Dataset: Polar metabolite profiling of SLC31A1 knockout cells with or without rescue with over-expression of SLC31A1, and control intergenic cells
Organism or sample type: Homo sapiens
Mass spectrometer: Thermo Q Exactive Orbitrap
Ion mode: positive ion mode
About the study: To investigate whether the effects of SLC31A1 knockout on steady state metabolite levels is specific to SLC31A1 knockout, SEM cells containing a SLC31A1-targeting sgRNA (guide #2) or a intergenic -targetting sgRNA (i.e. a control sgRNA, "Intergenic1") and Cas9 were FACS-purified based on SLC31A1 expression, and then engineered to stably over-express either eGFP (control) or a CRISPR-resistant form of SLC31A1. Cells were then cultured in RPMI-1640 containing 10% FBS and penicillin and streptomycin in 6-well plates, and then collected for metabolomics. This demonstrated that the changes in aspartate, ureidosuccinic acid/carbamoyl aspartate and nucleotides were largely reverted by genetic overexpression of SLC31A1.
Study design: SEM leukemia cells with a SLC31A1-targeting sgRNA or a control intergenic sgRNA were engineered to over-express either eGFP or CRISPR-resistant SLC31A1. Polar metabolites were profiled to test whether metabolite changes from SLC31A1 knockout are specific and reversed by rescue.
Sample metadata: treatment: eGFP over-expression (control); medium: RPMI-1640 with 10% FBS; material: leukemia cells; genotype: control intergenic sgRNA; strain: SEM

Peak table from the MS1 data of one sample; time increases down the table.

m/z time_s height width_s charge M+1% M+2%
295.129 420 2.0e5 13 - - -
179.042 420 1.9e5 6 - - -
188.128 420 1.9e5 62 - - -
214.071 420 1.9e5 13 - - -
120.044 420 1.9e5 11 - - -
105.066 420 1.8e5 26 - - -
170.045 420 1.8e5 13 - - -
270.108 420 1.7e5 11 - - -
203.066 420 1.6e5 13 - - -
140.126 420 1.6e5 38 - - -
275.087 420 1.6e5 10 - - -
146.045 420 1.5e5 13 - - -
162.076 421 2.2e6 13 - - -
194.048 421 1.9e6 19 - - -
284.034 421 1.3e6 10 - - -
158.045 421 5.4e5 8 - - -
147.076 421 4.9e5 18 - - -
155.107 421 3.9e5 95 - - -
162.112 421 3.1e5 22 - - -
190.071 421 3.0e5 40 - - -
166.072 421 2.7e5 21 - - -
186.124 421 2.2e5 18 - - -
166.083 421 2.2e5 8 - - -
218.066 421 1.9e5 35 - - -
173.136 423 1.9e5 16 - - -
186.149 423 1.5e5 19 - - -
134.071 423 1.5e5 14 - - -
134.081 424 6.9e5 16 - - -
201.052 424 5.7e5 14 - - -
172.108 424 5.3e5 21 - - -
171.089 424 3.9e5 14 - - -
118.081 424 3.5e5 6 - - -
284.197 424 3.2e5 45 - - -
150.076 424 2.5e5 19 - - -
178.108 424 2.3e5 24 - - -
103.955 424 2.0e5 13 - - -
193.159 424 1.5e5 11 - - -
128.082 426 1.7e6 13 - - -
257.186 426 1.5e6 16 1 15 -
182.048 426 1.3e6 11 - - -
198.055 426 4.7e5 18 - - -
356.218 426 4.5e5 13 - - -
224.092 426 2.3e5 14 - - -
332.134 426 2.1e5 14 - - -
225.098 426 1.9e5 26 - - -
111.055 428 2.2e6 16 1 7 -
187.108 428 2.1e6 18 1 10 -
123.097 428 1.4e6 13 - - -
261.108 428 1.0e6 24 1 12 -
159.113 428 5.0e5 13 - - -
142.134 428 4.1e5 77 - - -
123.066 428 3.4e5 8 - - -
175.098 428 2.9e5 6 - - -
206.988 428 2.8e5 11 - - -
163.098 428 2.8e5 11 - - -
100.076 428 2.3e5 105 - - -
202.119 428 2.2e5 24 - - -
154.044 428 2.2e5 65 - - -
164.082 428 2.2e5 13 - - -
196.108 428 2.1e5 8 - - -
146.027 428 2.1e5 13 - - -
80.049 428 2.0e5 45 - - -
138.103 428 2.0e5 13 - - -
139.098 428 2.0e5 8 - - -
120.102 428 1.9e5 16 - - -
287.135 428 1.7e5 10 - - -
195.123 428 1.7e5 14 - - -
403.230 428 1.7e5 10 - - -
221.113 428 1.6e5 6 - - -
118.082 429 4.9e5 10 - - -
140.034 429 4.5e5 10 - - -
144.987 429 4.3e5 11 - - -
165.127 429 4.0e5 11 - - -
96.081 429 3.4e5 13 - - -
76.088 429 2.4e5 13 - - -
119.083 429 2.3e5 10 - - -
371.054 429 2.3e5 11 - - -
362.232 429 2.2e5 11 - - -
336.326 429 1.6e5 13 - - -
117.067 431 6.5e5 10 - - -
282.083 431 6.2e5 13 - - -
156.138 431 2.0e5 16 - - -
103.039 431 1.9e5 14 - - -
204.087 432 8.3e5 19 - - -
146.081 432 4.1e5 22 - - -
299.118 432 2.7e5 18 - - -
220.129 432 2.3e5 16 - - -
207.062 432 2.0e5 6 - - -
244.094 436 7.2e5 19 - - -
204.159 436 2.9e5 14 - - -
116.104 437 2.1e6 8 - - -
116.036 437 1.7e6 16 - - -
260.197 437 5.1e5 35 - - -
257.149 437 2.3e5 51 - - -
343.259 437 1.7e5 19 - - -
116.064 439 2.4e6 17 - - -
327.158 439 5.6e5 29 - - -
172.097 439 3.1e5 30 - - -
174.149 439 2.5e5 73 - - -
217.107 439 2.1e5 21 - - -
116.064 440 2.0e6 8 - - -
137.034 440 1.2e6 16 - - -
117.077 440 7.9e5 17 - - -
501.390 440 2.8e5 21 - - -
116.077 442 1.2e6 19 - - -
836.915 442 9.1e5 8 - - -
354.202 442 3.5e5 29 - - -
778.517 442 3.2e5 22 - - -
71.062 442 2.8e5 14 - - -
382.140 442 2.7e5 29 - - -
415.009 442 2.0e5 11 - - -
71.073 442 1.5e5 11 - - -
122.080 444 9.1e5 17 - - -
122.120 444 2.9e5 21 - - -
241.154 445 2.5e6 22 1 14 -
310.176 445 4.3e5 38 - - -
221.017 445 4.0e5 22 - - -
163.111 445 3.7e5 19 - - -
126.091 445 3.4e5 37 - - -
196.108 445 3.1e5 19 - - -
131.162 445 2.8e5 46 - - -
158.100 445 2.4e5 24 - - -
212.089 445 1.9e5 10 - - -
220.093 445 1.8e5 13 - - -
116.038 447 2.4e6 16 - - -
116.057 447 1.2e6 11 - - -
219.019 447 1.0e6 21 - - -
122.089 447 9.2e5 17 - - -
121.087 447 7.5e5 21 - - -
169.133 447 3.3e5 76 - - -
160.034 447 2.7e5 11 - - -
113.034 448 2.3e6 5 - - -
116.078 448 1.8e6 13 - - -
122.080 448 7.7e5 21 - - -
227.114 450 2.8e5 8 - - -
469.400 450 2.7e5 11 - - -
116.105 452 2.0e6 11 - - -
195.038 452 3.4e5 25 - - -
182.091 453 5.1e5 19 - - -
786.164 453 4.2e5 29 - - -
247.092 455 1.2e6 19 1 13 -
189.123 455 1.1e6 19 - - -
375.224 455 3.5e5 30 - - -
172.108 455 3.2e5 18 - - -
239.077 455 2.3e5 40 - - -
533.983 455 2.2e5 11 - - -
270.144 455 1.8e5 13 - - -
415.211 455 1.7e5 14 - - -
95.024 456 2.4e6 14 1 5 -
184.060 456 2.0e6 26 1 11 -
229.191 456 2.0e5 48 - - -
182.092 458 4.6e5 11 - - -
182.073 458 3.7e5 16 - - -
192.117 458 2.8e5 11 - - -
245.186 458 2.5e5 19 - - -
156.074 460 1.6e6 13 - - -
196.072 460 1.3e6 18 - - -
215.175 460 6.3e5 16 - - -
343.234 460 5.2e5 14 - - -
233.135 460 4.0e5 11 - - -
121.065 460 3.6e5 14 - - -
223.108 460 3.5e5 11 - - -
192.118 460 2.7e5 6 - - -
137.059 460 1.7e5 10 - - -
119.049 461 2.5e6 14 1 9 -
127.076 461 1.7e6 14 - - -
381.137 461 1.3e6 14 - - -
178.144 461 9.2e5 18 - - -
229.154 461 8.9e5 19 - - -
173.081 461 7.7e5 14 - - -
144.096 461 6.1e5 13 - - -
187.144 461 4.6e5 196 - - -
256.093 461 4.0e5 18 - - -
138.055 461 3.6e5 26 - - -
202.118 461 2.7e5 30 - - -
129.091 461 2.5e5 13 - - -
254.971 461 2.4e5 19 - - -
279.159 461 2.4e5 174 - - -
186.040 461 2.4e5 13 - - -
150.998 463 5.8e5 16 - - -
237.109 463 4.8e5 29 - - -
234.097 463 2.9e5 30 - - -
194.113 463 2.8e5 14 - - -
110.060 463 2.5e5 13 - - -
189.017 463 2.1e5 11 - - -
156.138 463 2.0e5 67 - - -
112.039 463 1.7e5 56 - - -
148.087 463 1.6e5 10 - - -
82.052 463 1.6e5 18 - - -
379.050 463 1.6e5 10 - - -
164.070 463 1.5e5 11 - - -
187.071 464 2.1e6 29 1 12 29
202.071 464 1.6e6 26 1 9 -
146.081 464 1.2e6 14 - - -
124.063 464 4.1e5 16 - - -
189.098 464 3.7e5 11 - - -
147.984 464 2.5e5 53 - - -
211.169 464 1.8e5 22 - - -
189.101 464 1.7e5 8 - - -
217.191 464 1.5e5 19 - - -
